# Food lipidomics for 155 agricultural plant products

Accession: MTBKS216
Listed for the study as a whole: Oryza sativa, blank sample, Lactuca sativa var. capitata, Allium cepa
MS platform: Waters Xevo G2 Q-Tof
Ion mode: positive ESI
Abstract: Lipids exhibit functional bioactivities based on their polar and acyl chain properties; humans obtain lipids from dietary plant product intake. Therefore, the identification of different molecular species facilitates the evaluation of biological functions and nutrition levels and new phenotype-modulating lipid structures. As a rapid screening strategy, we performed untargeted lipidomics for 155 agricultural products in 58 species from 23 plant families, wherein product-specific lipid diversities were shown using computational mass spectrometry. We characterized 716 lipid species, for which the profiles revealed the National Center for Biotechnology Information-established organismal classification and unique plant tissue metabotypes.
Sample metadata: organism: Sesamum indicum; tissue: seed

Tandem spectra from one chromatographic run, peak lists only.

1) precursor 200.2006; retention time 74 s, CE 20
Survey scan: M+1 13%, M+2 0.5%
178.6095:100

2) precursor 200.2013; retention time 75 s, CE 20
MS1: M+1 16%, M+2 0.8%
106.2654:88 138.6123:100 153.0863:75

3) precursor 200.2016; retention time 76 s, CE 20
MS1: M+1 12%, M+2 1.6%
121.1101:96 130.1044:100 173.0880:79

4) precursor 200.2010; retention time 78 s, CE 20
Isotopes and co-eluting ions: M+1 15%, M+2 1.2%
123.0800:26 142.9902:38 176.1926:32 200.1987:100

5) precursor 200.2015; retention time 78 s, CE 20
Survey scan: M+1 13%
100.9305:100

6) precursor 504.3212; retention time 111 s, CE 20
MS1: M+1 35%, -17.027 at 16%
218.9236:3 263.0490:44 264.0497:13 319.1071:88 320.1146:9 320.1318:3 375.1123:4 375.1517:21 375.1744:100 376.1470:17 376.1715:38 376.1962:5 377.1795:3 431.2274:37 431.2461:31 432.2285:16 432.2555:5 487.2987:28 487.3302:3 488.3101:5

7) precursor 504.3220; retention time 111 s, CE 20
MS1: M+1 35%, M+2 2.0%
263.0465:57 264.0454:7 264.0576:5 301.9096:2 319.1075:58 319.1353:5 320.0978:3 320.1200:13 375.1520:37 375.1753:100 376.1762:33 377.1576:15 377.1899:3 377.8044:2 431.1732:3 431.2316:44 432.2533:4 433.2507:3 487.2906:32 488.3080:7

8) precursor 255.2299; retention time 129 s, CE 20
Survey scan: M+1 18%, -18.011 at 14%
101.0599:93 109.0985:81 121.0971:70 122.0856:74 123.1258:100 149.1312:67

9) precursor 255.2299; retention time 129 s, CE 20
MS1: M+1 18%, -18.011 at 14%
107.0841:89 108.0875:100 111.9822:63 114.9434:47 158.9664:53 167.1395:63

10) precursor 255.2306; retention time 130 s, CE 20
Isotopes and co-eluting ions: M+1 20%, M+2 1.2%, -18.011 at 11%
105.0681:22 109.0990:20 111.0805:27 111.1136:20 112.0779:20 121.0927:53 124.1198:100 157.9642:29 175.1437:20

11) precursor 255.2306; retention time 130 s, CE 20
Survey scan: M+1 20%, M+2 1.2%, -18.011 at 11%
125.0981:100 126.0991:18 137.1319:12 174.9591:16 197.1470:13

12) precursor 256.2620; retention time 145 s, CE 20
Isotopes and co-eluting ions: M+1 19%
121.0667:23 139.1079:100
